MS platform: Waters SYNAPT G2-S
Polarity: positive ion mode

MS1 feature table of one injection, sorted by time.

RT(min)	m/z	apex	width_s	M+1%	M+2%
6.83	483.219	1.2e3	44	-	-
6.83	187.148	1.2e3	24	-	-
6.83	249.185	8.8e2	42	-	-
6.83	377.229	7.8e2	32	-	-
6.83	213.164	7.4e2	37	-	-
6.83	347.182	5.9e2	33	-	-
6.89	537.267	1.4e3	17	-	-
6.89	465.209	1.2e3	22	-	-
6.89	135.117	1.1e3	70	-	-
6.89	349.199	1.1e3	25	-	-
6.89	365.195	8.3e2	63	-	-
6.97	409.219	9.0e2	29	-	-
6.97	195.911	5.9e2	50	-	-
7.03	152.062	1.3e3	41	-	-
7.03	261.146	7.8e2	33	-	-
7.03	303.195	6.4e2	29	-	-
7.11	261.185	1.1e3	24	-	-
7.17	123.117	4.3e2	28	-	-
7.31	469.239	7.8e2	28	-	-
7.31	635.375	5.6e2	13	-	-
7.31	190.933	4.3e2	20	-	-
7.36	419.202	1.3e3	12	-	-
7.36	345.203	4.2e2	40	-	-
7.36	181.072	4.0e2	140	-	-
7.50	149.024	9.0e2	12	-	-
7.58	537.300	1.1e3	20	-	-
7.64	277.177	5.5e2	31	-	-
7.69	171.119	3.1e2	31	-	-
7.69	116.975	2.4e2	28	-	-
7.77	141.984	1.3e3	148	17	-
7.77	293.173	5.4e2	16	-	-
7.77	293.208	2.6e2	28	-	-
7.83	259.167	8.0e2	33	-	-
7.83	214.041	7.4e2	16	-	-
7.83	140.994	4.0e2	84	-	-
7.83	385.176	3.0e2	63	-	-
7.83	311.220	2.3e2	33	-	-
7.91	133.975	2.7e2	48	-	-
7.97	207.110	5.5e2	76	-	-
7.97	140.963	1.9e2	36	-	-
8.04	105.034	6.5e2	23	-	-
8.04	177.128	2.0e2	48	-	-
8.04	319.189	1.6e2	23	-	-
8.10	117.960	7.7e2	80	-	-
8.10	351.213	5.9e2	24	-	-
8.10	186.185	5.8e2	35	-	-
8.10	143.959	3.6e2	128	-	-
8.10	137.964	2.8e2	36	-	-
8.16	112.967	3.5e2	60	-	-
8.16	146.981	2.7e2	39	-	-
8.16	138.103	1.6e2	31	-	-
8.24	114.981	4.1e2	31	-	-
8.24	181.074	3.8e2	56	-	-
8.24	215.890	3.3e2	52	-	-
8.24	325.200	2.5e2	20	-	-
8.29	299.219	1.1e3	24	-	-
8.29	243.885	2.5e2	44	-	-
8.29	157.084	2.2e2	49	-	-
8.29	134.070	1.7e2	28	-	-
8.29	162.966	1.6e2	28	-	-
8.29	189.116	1.5e2	28	-	-
8.37	402.357	7.3e2	20	-	-
8.37	329.209	5.8e2	31	-	-
8.37	143.982	5.2e2	56	-	-
8.37	286.310	4.6e2	49	-	-
8.37	319.225	2.8e2	44	-	-
8.37	182.059	2.1e2	24	-	-
8.37	231.122	1.5e2	52	-	-
8.37	284.814	1.5e2	36	-	-
8.43	428.373	1.2e3	12	-	-
8.43	304.302	3.9e2	40	-	-
8.43	331.210	2.5e2	31	-	-
8.51	263.198	8.7e2	20	-	-
8.51	326.378	7.4e2	20	-	-
8.51	201.074	3.1e2	72	-	-
8.51	132.056	2.7e2	91	-	-
8.51	193.131	2.0e2	20	-	-
8.56	124.965	1.4e3	104	-	-
8.56	102.955	4.5e2	76	-	-
8.62	269.209	1.3e3	20	-	-
8.62	313.234	1.2e3	16	-	-
8.62	163.077	8.4e2	36	-	-
8.62	153.066	2.6e2	92	-	-
8.70	610.356	1.3e3	21	-	-
8.70	279.192	1.0e3	28	-	-
8.70	399.251	5.1e2	81	-	-
8.70	329.204	2.8e2	31	-	-
8.76	149.024	1.3e3	28	-	-
8.76	165.991	4.6e2	100	-	-
8.76	293.210	3.5e2	63	-	-
8.84	508.385	5.2e2	21	-	-
8.84	177.113	3.6e2	33	-	-
8.90	561.397	6.9e2	15	-	-
8.90	156.042	6.8e2	56	-	-
8.90	343.170	2.0e2	61	-	-
8.97	226.159	5.1e2	135	-	-
8.97	174.091	3.4e2	117	-	-
8.97	653.388	1.9e2	20	-	-
9.03	291.228	1.3e3	25	-	-
9.03	343.129	9.5e2	25	-	-
9.03	329.191	7.4e2	25	-	-
9.03	126.960	6.8e2	127	-	-
9.03	551.433	6.4e2	20	-	-
9.03	321.240	5.0e2	60	-	-
9.03	118.975	2.5e2	76	-	-
9.03	109.102	2.0e2	63	-	-
9.09	366.240	1.3e3	12	-	-
9.09	133.064	1.2e3	112	-	-
9.09	363.252	1.0e3	20	-	-
9.09	379.222	4.6e2	15	-	-
9.09	172.152	2.4e2	36	-	-
9.17	207.123	1.6e2	23	-	-
9.23	313.209	7.6e2	25	-	-
9.23	307.224	5.9e2	25	-	-
9.23	242.847	4.2e2	61	-	-
9.23	343.223	3.7e2	48	-	-
9.23	153.067	2.9e2	40	-	-
9.23	302.079	2.8e2	28	-	-
9.31	443.333	1.4e3	32	-	-
9.31	305.245	1.1e3	21	-	-
9.31	357.240	1.0e3	16	-	-
9.31	677.479	1.0e3	13	-	-
9.31	251.046	7.7e2	21	-	-
9.31	623.373	3.3e2	69	-	-
9.37	220.111	6.4e2	61	-	-
9.37	333.276	6.2e2	28	-	-
9.37	283.264	5.3e2	20	-	-
9.37	319.259	3.4e2	25	-	-
9.37	395.240	2.8e2	21	-	-
9.37	261.148	2.3e2	33	-	-
9.37	621.267	1.7e2	36	-	-
9.44	224.029	1.1e3	59	-	-
9.44	351.251	7.4e2	32	-	-
9.44	622.471	6.0e2	33	-	-
9.44	325.270	4.8e2	32	-	-
9.44	231.123	4.4e2	15	-	-
9.44	285.131	3.6e2	53	-	-
9.44	302.143	3.3e2	36	-	-
9.44	128.954	3.3e2	28	-	-
9.44	153.103	2.7e2	20	-	-
9.44	361.238	2.5e2	59	-	-
9.44	329.210	2.4e2	36	-	-
9.44	665.297	2.4e2	28	-	-
9.50	487.360	9.3e2	32	-	-
9.50	258.821	4.2e2	68	-	-
9.50	640.815	3.1e2	49	-	-
9.50	304.299	2.7e2	16	-	-
9.50	147.093	2.0e2	41	-	-
9.50	333.335	1.8e2	36	-	-
9.56	187.126	1.2e3	210	-	-
9.56	114.067	1.0e3	99	-	-
9.56	339.250	9.4e2	20	-	-
9.56	427.245	6.5e2	16	-	-
9.56	391.281	5.7e2	20	-	-
9.56	430.385	5.5e2	72	-	-
9.56	336.837	5.0e2	89	-	-
9.56	703.571	3.9e2	25	-	-
9.56	241.177	3.7e2	61	-	-
9.56	415.281	3.5e2	48	-	-
9.56	138.055	3.5e2	84	-	-
9.56	122.073	3.5e2	25	-	-
9.56	182.894	2.6e2	28	-	-
9.56	608.785	2.5e2	41	-	-
9.64	361.146	1.1e3	146	21	-
9.64	371.254	8.3e2	25	-	-
9.64	268.850	6.8e2	95	-	-
9.64	331.209	6.7e2	243	-	-
9.64	425.287	6.7e2	16	-	-
9.64	329.228	4.5e2	64	-	-
9.64	152.022	4.2e2	76	-	-
9.64	317.208	2.6e2	33	-	-
9.64	472.813	2.6e2	33	-	-
9.64	533.215	2.5e2	25	-	-
9.70	252.875	8.8e2	69	-	-
9.70	216.837	7.4e2	76	-	-
9.70	446.889	6.1e2	32	-	-
9.70	174.082	5.6e2	84	-	-
9.70	216.127	4.8e2	68	-	-
9.70	320.863	4.7e2	92	-	-
9.70	846.697	4.2e2	43	-	-
9.70	284.825	3.9e2	36	-	-
9.70	304.301	3.8e2	84	-	-
9.70	229.069	3.7e2	53	-	-
9.70	114.092	3.4e2	127	-	-
9.70	141.067	3.3e2	63	-	-
9.70	471.326	3.3e2	32	-	-
9.70	362.762	2.9e2	41	-	-
9.70	151.087	2.5e2	36	-	-
9.70	190.912	1.9e2	25	-	-
9.70	189.052	1.9e2	25	-	-
9.78	301.075	1.4e3	187	-	-
9.78	282.221	1.2e3	40	-	-
9.78	383.276	8.6e2	28	-	-
9.78	271.188	8.5e2	48	-	-
9.78	609.360	7.4e2	20	-	-
9.78	313.234	5.0e2	72	-	-
9.78	136.022	4.7e2	64	-	-
9.78	259.115	4.7e2	59	-	-
9.78	229.104	3.7e2	97	-	-
9.78	303.105	3.7e2	76	-	-
